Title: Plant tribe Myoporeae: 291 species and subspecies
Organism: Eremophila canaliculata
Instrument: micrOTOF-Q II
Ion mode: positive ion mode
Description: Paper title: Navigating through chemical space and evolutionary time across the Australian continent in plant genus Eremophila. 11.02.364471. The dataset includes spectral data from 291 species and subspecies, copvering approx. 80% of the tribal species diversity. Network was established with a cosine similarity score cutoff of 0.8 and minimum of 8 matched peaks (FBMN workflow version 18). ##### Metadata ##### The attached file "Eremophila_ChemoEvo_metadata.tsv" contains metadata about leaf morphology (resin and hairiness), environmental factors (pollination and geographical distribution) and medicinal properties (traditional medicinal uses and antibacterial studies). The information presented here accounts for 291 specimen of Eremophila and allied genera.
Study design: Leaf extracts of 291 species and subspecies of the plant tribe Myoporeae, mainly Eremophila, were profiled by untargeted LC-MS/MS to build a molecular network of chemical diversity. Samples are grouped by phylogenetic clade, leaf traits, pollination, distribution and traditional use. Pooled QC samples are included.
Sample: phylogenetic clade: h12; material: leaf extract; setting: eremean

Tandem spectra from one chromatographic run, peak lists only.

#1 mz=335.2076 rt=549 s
127.113	95
137.061	233
149.056	89
157.062	153
159.082	193
163.076	97
171.083	105
175.074	104
177.091	999
178.096	144
189.090	144
191.103	199
213.127	140
231.136	171

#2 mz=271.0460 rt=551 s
92.057	98
111.041	214
119.048	321
153.015	999
183.077	104
215.061	122
216.038	112
223.123	118
225.068	140
229.053	106
243.028	102

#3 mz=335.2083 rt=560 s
69.068	94
137.059	230
157.060	107
159.081	223
175.072	105
177.091	999
178.097	131
189.090	179
191.110	157
201.094	132
213.135	124
230.126	106
231.141	162
243.135	95

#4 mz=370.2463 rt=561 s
127.114	99
137.060	254
159.079	108
163.075	104
177.091	999
189.090	96
191.106	285
219.139	157
229.118	118
231.137	183
243.137	104
299.193	152
317.211	143
335.209	96

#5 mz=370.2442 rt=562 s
127.113	92
137.059	222
177.091	999
178.093	187
189.095	137
191.106	276
205.124	85
215.104	95
219.137	177
231.136	207
243.132	79
281.182	86
299.189	132
317.205	154

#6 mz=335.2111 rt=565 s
109.103	126
137.059	200
159.085	83
163.073	88
171.079	109
175.071	131
177.091	999
189.090	125
191.106	165
213.129	172
217.115	65
225.124	76
229.120	93
231.141	199

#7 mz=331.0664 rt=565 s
149.060	241
153.055	345
203.098	289
217.081	305
223.125	241
227.107	253
229.125	538
241.128	365
273.140	245
280.163	257
315.043	999
316.047	429
316.085	646
317.057	473

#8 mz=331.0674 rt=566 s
69.071	101
157.058	131
187.083	107
201.085	140
223.152	107
227.109	164
227.152	102
229.127	136
270.048	436
273.137	101
287.061	131
315.050	999
316.061	380
317.060	177

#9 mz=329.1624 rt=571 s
181.101	377
209.094	402
210.103	196
213.092	690
214.088	199
227.107	999
228.115	130
231.103	136
255.096	169
270.059	166
273.143	110
293.161	115
315.048	435
316.059	307

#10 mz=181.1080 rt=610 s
67.053	151
69.069	152
77.039	157
79.053	386
81.071	264
91.054	496
93.070	790
95.086	379
105.070	262
107.085	999
121.066	230
121.100	317
135.116	824
163.111	303

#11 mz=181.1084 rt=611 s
67.053	194
69.069	167
79.053	405
81.069	312
91.055	267
93.070	902
95.086	357
105.069	271
107.086	999
121.100	444
135.117	644
136.121	157
139.075	175
163.116	230

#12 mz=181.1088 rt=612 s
69.069	139
79.054	346
91.054	359
93.070	778
95.086	360
105.072	158
107.086	999
119.084	168
121.064	144
121.100	571
135.118	657
139.077	129
145.098	175
163.109	245

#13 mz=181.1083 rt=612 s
69.033	144
77.039	149
79.054	261
81.069	210
91.056	329
93.068	999
95.084	424
105.070	265
107.085	862
121.065	141
121.102	446
135.115	647
145.101	237
163.112	339

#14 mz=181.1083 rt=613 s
77.038	218
79.054	413
81.068	157
91.055	292
93.071	999
95.086	494
105.070	412
107.086	991
119.084	185
121.064	270
121.101	650
135.117	737
145.101	270
163.114	340

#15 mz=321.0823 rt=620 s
165.055	403
204.083	93
205.087	101
215.068	142
217.085	136
232.069	122
243.065	115
244.067	77
247.096	999
248.103	179
260.066	237
275.092	228
303.092	281
304.090	73

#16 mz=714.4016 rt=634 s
97.066	37
241.121	47
255.136	89
257.156	74
259.135	53
273.154	35
285.191	42
297.184	217
298.187	72
315.196	999
316.198	255
331.189	102
349.202	66
366.228	130

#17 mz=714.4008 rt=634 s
97.063	51
241.119	36
255.137	57
257.153	42
259.132	50
273.144	63
285.182	51
297.185	170
298.189	32
315.196	999
316.199	269
331.189	105
349.200	98
366.229	88

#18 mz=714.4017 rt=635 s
97.066	55
203.107	49
255.147	62
257.155	46
259.133	66
273.147	64
285.184	47
297.185	196
315.196	999
316.199	230
331.188	105
332.191	57
349.208	41
366.229	104

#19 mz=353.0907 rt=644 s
81.069	38
93.069	52
135.044	999
136.049	111
149.024	147
158.067	45
174.154	52
189.093	70
201.054	41
201.128	46
211.162	44
241.058	48
280.155	56
323.089	47

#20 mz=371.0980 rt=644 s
135.044	327
149.023	999
151.038	107
157.064	167
175.073	72
187.070	86
201.054	215
203.062	72
219.066	112
251.083	70
265.081	70
270.166	72
293.080	114
323.091	139

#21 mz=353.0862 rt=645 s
109.105	30
135.044	999
136.047	150
143.047	46
149.020	110
157.058	34
201.053	39
203.070	89
287.151	32
322.734	31
323.086	72
324.088	45

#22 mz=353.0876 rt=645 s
115.054	31
135.044	999
136.049	95
149.023	244
157.063	32
173.061	47
201.054	41
203.074	57
229.133	49
264.125	30
323.093	103
323.151	34

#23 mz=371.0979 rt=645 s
135.043	407
149.024	999
150.026	100
151.039	72
157.064	151
173.063	96
189.054	82
201.054	148
213.053	62
219.095	57
253.121	57
305.080	61
324.132	54
353.089	69

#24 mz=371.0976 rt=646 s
81.033	76
135.044	387
149.023	999
150.027	84
151.036	158
157.067	204
173.061	80
175.071	78
201.054	170
293.076	83
305.086	83
317.087	92
323.082	99
335.091	74

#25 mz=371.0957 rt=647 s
135.045	334
136.046	68
149.023	999
150.026	82
151.036	97
157.061	131
187.072	86
189.056	78
201.058	140
219.057	66
219.094	72
293.080	83
305.081	102
323.095	87

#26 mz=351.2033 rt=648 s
135.044	999
137.059	198
149.023	136
157.065	215
171.078	104
175.075	150
177.088	179
189.091	174
191.104	113
211.110	157
217.124	104
229.123	516
243.145	120
323.092	104

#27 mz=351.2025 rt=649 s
135.044	999
137.058	295
157.064	339
171.077	199
175.073	219
177.091	229
189.092	201
211.113	219
225.128	123
227.137	130
229.120	724
230.123	120
231.135	143
243.136	136

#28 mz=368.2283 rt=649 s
109.101	83
135.042	203
149.023	999
157.065	205
187.073	186
187.108	72
189.052	120
219.100	74
228.105	80
229.129	173
298.186	100
323.093	92
333.169	76
335.088	84

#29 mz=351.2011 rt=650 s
135.044	999
137.060	221
149.025	128
157.064	260
171.083	120
175.075	303
177.092	161
189.091	150
211.115	153
225.125	97
229.123	713
230.121	125
243.142	97
297.182	115

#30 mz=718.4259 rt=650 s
315.197	119
333.204	160
334.206	60
350.358	54
351.214	999
352.217	123
373.197	65

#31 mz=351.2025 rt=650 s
135.044	999
137.060	249
149.022	157
157.067	329
163.076	139
175.076	248
177.091	199
189.092	136
201.088	147
211.111	208
213.129	150
217.123	130
229.119	925
243.133	184

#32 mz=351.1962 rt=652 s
129.068	143
135.046	999
137.063	183
157.065	343
163.071	189
171.078	215
175.078	215
177.091	340
189.095	281
211.110	185
227.147	158
229.120	586
230.122	153
241.118	146

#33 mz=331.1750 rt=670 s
81.068	103
109.102	251
137.062	106
145.097	93
157.063	153
175.078	111
183.118	215
187.073	89
211.110	279
227.100	135
229.123	999
230.119	89
313.181	98
316.055	92

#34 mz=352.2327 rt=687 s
135.044	558
149.019	253
163.075	163
175.074	209
177.094	354
189.093	250
191.108	279
201.094	264
217.118	279
229.122	260
231.136	188
243.135	999
244.140	325
299.200	618

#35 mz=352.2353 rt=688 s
135.044	354
177.088	354
189.092	192
191.108	356
201.090	229
215.110	111
217.125	105
225.130	126
229.118	229
243.139	999
244.144	309
261.152	150
299.198	479
300.204	129

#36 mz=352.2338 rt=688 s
135.045	357
137.058	122
175.075	155
177.091	307
189.089	209
191.105	291
201.093	265
215.107	126
229.125	133
230.123	119
243.138	999
244.141	276
261.152	165
299.199	306

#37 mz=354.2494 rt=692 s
135.043	667
137.059	212
149.022	168
171.075	131
177.089	999
178.095	188
189.091	406
191.104	340
192.114	119
217.121	198
231.138	125
243.136	217
245.157	272
301.218	353

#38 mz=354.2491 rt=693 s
135.044	380
137.061	146
149.024	117
157.067	130
175.074	115
177.092	999
178.093	220
189.093	205
191.107	346
217.124	111
245.152	310
301.215	615
302.220	111
319.227	126

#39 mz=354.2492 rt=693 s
69.070	103
135.043	328
137.057	222
149.021	104
157.064	78
175.074	111
177.090	999
178.096	139
189.088	123
191.106	336
231.142	89
245.155	230
301.215	464
302.221	125

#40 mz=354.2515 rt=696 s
69.069	130
135.044	768
137.060	88
149.021	120
163.079	125
175.074	98
177.091	999
178.094	90
189.092	218
191.108	199
217.121	83
245.152	275
259.166	68
301.215	479

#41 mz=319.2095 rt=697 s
69.069	347
137.060	321
157.065	259
159.081	205
171.082	216
175.075	207
177.091	999
189.093	466
191.106	400
203.108	182
217.123	223
227.140	188
231.138	171
245.155	415

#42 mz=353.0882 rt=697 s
135.044	999
136.051	56
137.060	112
149.024	173
151.078	78
171.087	61
175.075	95
177.090	567
189.091	96
191.107	181
231.142	59
245.155	127
301.215	267
323.089	71

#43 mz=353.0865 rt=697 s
135.044	999
136.049	81
137.059	109
149.023	149
157.064	71
163.072	77
175.074	92
177.092	440
178.096	69
189.095	153
191.109	146
217.120	80
245.155	107
301.215	232

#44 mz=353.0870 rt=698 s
135.043	999
136.045	89
137.059	54
149.024	211
171.076	49
175.081	49
177.090	279
189.083	79
191.105	74
201.053	55
243.138	66
245.154	83
301.217	81
323.089	56

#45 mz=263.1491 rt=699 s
129.070	458
130.075	132
137.060	317
143.087	498
157.063	999
158.070	136
171.080	822
172.080	125
175.076	347
185.092	130
189.091	393
199.115	169
203.106	182
227.141	170

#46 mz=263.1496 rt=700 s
93.067	98
129.070	656
137.059	381
143.086	523
156.090	114
157.065	929
158.072	123
171.081	999
172.083	178
175.075	539
189.090	664
190.094	101
199.113	196
227.141	243

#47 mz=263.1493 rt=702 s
129.069	457
137.059	328
143.087	487
157.065	999
158.072	175
171.080	712
172.083	169
175.072	518
185.094	176
189.093	332
190.092	157
199.113	233
227.138	179
245.151	197

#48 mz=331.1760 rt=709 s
109.101	366
139.113	477
187.078	202
201.093	185
203.106	179
211.109	173
235.109	200
239.105	999
240.110	195
253.122	243
265.159	360
283.167	195
295.168	561
313.176	526

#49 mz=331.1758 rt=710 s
69.071	253
109.100	506
139.111	363
187.073	231
203.109	243
225.090	335
235.108	355
239.107	999
240.110	345
253.119	250
265.157	420
283.168	240
295.169	649
313.177	757

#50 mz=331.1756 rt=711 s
109.102	422
139.114	386
175.078	216
187.076	235
201.090	234
211.110	186
235.112	332
239.107	999
240.110	247
253.122	193
265.159	352
277.158	187
295.169	579
313.178	579

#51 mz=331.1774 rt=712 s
69.071	225
109.103	397
139.111	237
175.072	255
187.074	298
201.092	250
215.104	319
229.121	281
239.107	999
240.113	243
243.140	356
265.157	279
295.168	567
313.180	512

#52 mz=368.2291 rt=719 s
69.075	133
137.057	117
157.064	117
175.073	130
177.088	529
189.092	143
191.107	245
201.090	420
207.108	100
229.120	117
243.138	999
244.147	113
299.205	377
300.204	135

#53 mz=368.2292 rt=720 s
137.056	147
157.065	180
171.079	143
177.090	999
189.095	258
191.106	380
201.092	290
215.108	153
217.123	204
225.124	144
243.138	931
244.140	223
257.152	162
299.208	297

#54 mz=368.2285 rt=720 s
137.057	200
157.062	155
171.083	144
177.092	999
178.092	144
189.091	155
191.107	375
201.089	121
215.101	125
217.123	154
231.143	128
243.136	739
244.144	217
299.200	496

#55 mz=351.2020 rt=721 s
69.070	200
137.060	184
159.079	159
171.082	175
173.093	248
177.091	999
187.101	138
189.092	366
191.105	311
201.090	256
207.097	155
213.125	140
243.138	432
244.139	179

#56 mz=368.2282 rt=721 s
157.068	103
171.080	90
177.091	999
178.094	133
189.092	144
191.104	185
201.090	106
207.099	128
213.123	102
217.127	91
231.136	114
243.139	480
244.145	107
299.205	263

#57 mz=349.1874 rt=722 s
137.058	225
159.080	237
171.080	327
177.091	999
189.092	506
191.105	538
201.090	260
213.125	342
217.121	239
229.128	197
243.137	578
267.177	191
285.189	204
313.181	327

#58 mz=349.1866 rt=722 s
137.060	258
157.065	220
159.082	188
177.090	999
189.090	462
191.105	368
215.106	182
229.118	241
231.139	200
243.138	533
285.184	208
295.167	186
313.178	410
331.191	173

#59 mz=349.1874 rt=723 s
137.061	186
159.080	269
173.097	225
177.090	999
189.093	375
191.109	296
201.091	188
229.123	194
243.139	271
267.176	245
285.186	320
295.171	354
313.184	264
331.200	195

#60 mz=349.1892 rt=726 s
69.069	251
171.080	232
175.078	195
177.090	999
189.092	439
191.108	238
201.091	197
243.141	429
257.158	183
267.174	389
285.187	241
295.171	237
303.193	198
313.183	287

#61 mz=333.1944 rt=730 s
69.070	391
109.100	192
157.067	225
187.076	311
201.091	279
223.110	183
229.124	210
241.124	234
255.137	222
257.148	178
279.175	230
297.186	999
298.188	195
315.190	276

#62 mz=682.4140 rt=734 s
111.116	80
187.076	59
205.081	102
241.121	147
259.127	80
285.187	67
297.186	386
297.246	65
298.186	101
315.194	999
316.201	179
333.208	280
334.205	61
350.233	81

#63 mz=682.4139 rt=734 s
175.070	74
177.088	72
205.087	149
227.102	101
241.125	171
259.133	116
271.171	72
285.184	95
297.189	273
298.188	100
315.196	999
316.202	247
333.204	353
334.203	136

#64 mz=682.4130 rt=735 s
109.102	52
175.077	70
177.089	88
205.084	194
241.122	165
259.133	95
271.172	116
285.182	127
297.187	432
315.195	999
316.199	172
317.220	57
333.205	448
334.207	95

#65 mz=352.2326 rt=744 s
123.118	95
127.108	118
137.059	169
171.082	104
175.075	108
177.092	999
178.098	95
189.092	116
191.105	393
205.079	108
213.119	113
215.106	138
231.138	184
243.135	321

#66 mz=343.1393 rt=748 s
69.069	280
185.095	222
187.075	124
213.091	999
215.071	452
227.069	171
229.087	114
241.084	369
242.097	121
243.071	452
257.079	111
269.078	405
287.089	430
325.141	202

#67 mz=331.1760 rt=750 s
67.054	277
69.069	535
109.102	999
175.075	250
187.077	325
201.091	435
211.112	215
215.101	212
227.111	218
229.121	346
245.116	249
275.127	206
297.186	304
313.176	235

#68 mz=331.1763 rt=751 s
69.070	903
83.086	323
109.101	999
187.078	303
201.091	353
227.107	323
229.124	343
231.106	306
245.116	372
247.099	311
248.104	250
297.182	259
313.179	320
315.193	250

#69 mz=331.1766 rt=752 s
69.071	574
109.101	999
201.087	204
205.084	205
211.114	196
217.084	179
229.121	290
231.101	272
239.102	188
245.113	323
247.094	295
257.121	180
275.128	334
313.179	234

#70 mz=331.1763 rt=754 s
69.070	471
83.084	185
109.101	999
197.096	173
227.105	188
229.126	260
231.103	178
239.108	174
245.119	278
247.096	260
257.119	285
263.126	186
275.130	339
313.179	274

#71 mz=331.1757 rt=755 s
67.054	169
69.069	553
83.085	171
109.101	999
211.110	206
217.088	200
227.104	226
229.119	244
231.102	273
245.116	215
247.096	304
257.121	217
275.130	349
313.182	241

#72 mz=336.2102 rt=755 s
69.070	195
137.056	224
157.064	319
157.090	150
158.066	163
159.080	264
163.076	192
175.075	208
177.091	999
187.078	150
189.087	187
191.107	234
229.123	178
231.137	235

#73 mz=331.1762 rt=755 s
69.070	471
83.085	218
109.102	999
227.106	169
229.119	247
231.103	231
239.107	186
245.118	175
247.098	253
257.118	237
261.110	155
263.128	175
275.127	288
313.181	184

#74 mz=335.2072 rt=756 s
69.069	200
81.070	227
137.060	357
157.066	336
159.080	306
163.076	198
177.092	999
178.093	202
187.075	207
189.092	320
201.094	175
213.124	155
231.138	340
243.133	184

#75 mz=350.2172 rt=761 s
109.100	143
137.060	259
157.074	106
163.073	132
175.070	132
177.089	999
191.105	147
203.107	118
213.127	158
229.125	124
231.139	409
241.122	141
279.168	133
297.183	114

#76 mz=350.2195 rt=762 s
109.102	128
125.097	142
131.085	122
137.060	193
175.073	123
177.090	999
178.091	200
189.092	166
191.107	308
203.104	130
213.128	227
217.119	133
229.124	195
231.140	337

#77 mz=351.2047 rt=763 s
69.071	166
109.101	174
137.060	296
163.074	160
177.091	999
178.096	134
191.105	395
203.106	221
205.120	149
213.124	267
217.119	184
231.136	460
241.124	142
297.189	139

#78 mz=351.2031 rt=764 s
69.068	295
109.102	470
137.059	180
177.091	999
178.095	195
191.106	384
203.104	248
205.125	216
213.124	242
217.119	221
221.118	212
231.135	395
235.135	185
259.172	183

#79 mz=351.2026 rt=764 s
69.070	401
109.100	624
149.060	382
159.115	257
175.073	221
177.090	999
191.107	452
203.103	268
205.120	213
213.130	210
217.123	329
221.119	219
231.141	326
259.169	360

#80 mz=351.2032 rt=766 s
69.070	765
109.100	809
149.058	466
163.109	278
177.091	999
187.110	344
191.106	626
203.107	307
205.124	305
217.124	478
221.117	598
231.138	345
235.132	384
259.172	406

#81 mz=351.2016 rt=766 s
69.070	999
109.102	827
149.059	504
159.115	284
177.091	964
187.111	343
191.108	623
201.127	261
203.105	530
213.158	296
217.120	429
221.117	520
235.135	458
259.166	515

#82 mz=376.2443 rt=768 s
175.066	142
209.135	419
218.158	106
275.177	236
292.204	724
293.185	551
294.197	157
302.184	999
303.187	118
358.256	171

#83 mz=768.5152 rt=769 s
287.736	54
376.258	852
377.262	380
393.282	999
394.289	371
459.218	57
611.137	65

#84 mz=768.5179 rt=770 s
376.258	999
377.258	258
378.260	40
393.283	647
394.289	185
395.280	46

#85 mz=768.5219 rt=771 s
376.261	999
377.264	195
393.284	532
394.283	177
395.279	41

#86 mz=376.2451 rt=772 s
125.069	49
126.049	58
208.152	67
209.129	452
210.123	74
218.128	98
241.156	42
275.172	65
292.200	654
293.187	586
294.190	160
302.185	999
303.190	233
358.245	102

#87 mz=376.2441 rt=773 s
208.142	77
209.128	287
210.116	61
218.130	123
219.112	64
274.209	51
275.173	108
292.205	774
293.191	604
294.184	173
302.187	999
303.193	183
358.254	138
359.252	96

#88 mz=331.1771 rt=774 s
69.070	999
109.101	659
121.101	440
175.074	574
187.073	652
189.090	605
201.092	954
211.111	612
215.109	661
223.111	483
227.106	438
229.122	457
241.126	787
261.111	524

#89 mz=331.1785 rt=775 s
69.070	999
83.085	635
109.101	618
137.059	436
175.074	838
187.074	536
201.096	626
203.104	459
211.108	406
215.100	488
227.102	595
229.119	530
261.112	501
269.155	471

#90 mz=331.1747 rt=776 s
69.069	999
83.087	535
109.101	410
175.077	540
177.091	377
187.072	538
189.088	359
197.101	397
201.091	755
211.107	512
215.104	432
217.089	335
227.106	552
261.109	484

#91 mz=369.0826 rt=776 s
115.052	86
135.043	999
136.048	148
143.047	207
145.064	76
149.023	132
173.059	637
174.063	115
185.067	89
187.040	70
199.040	152
217.047	167
267.079	69
293.081	74
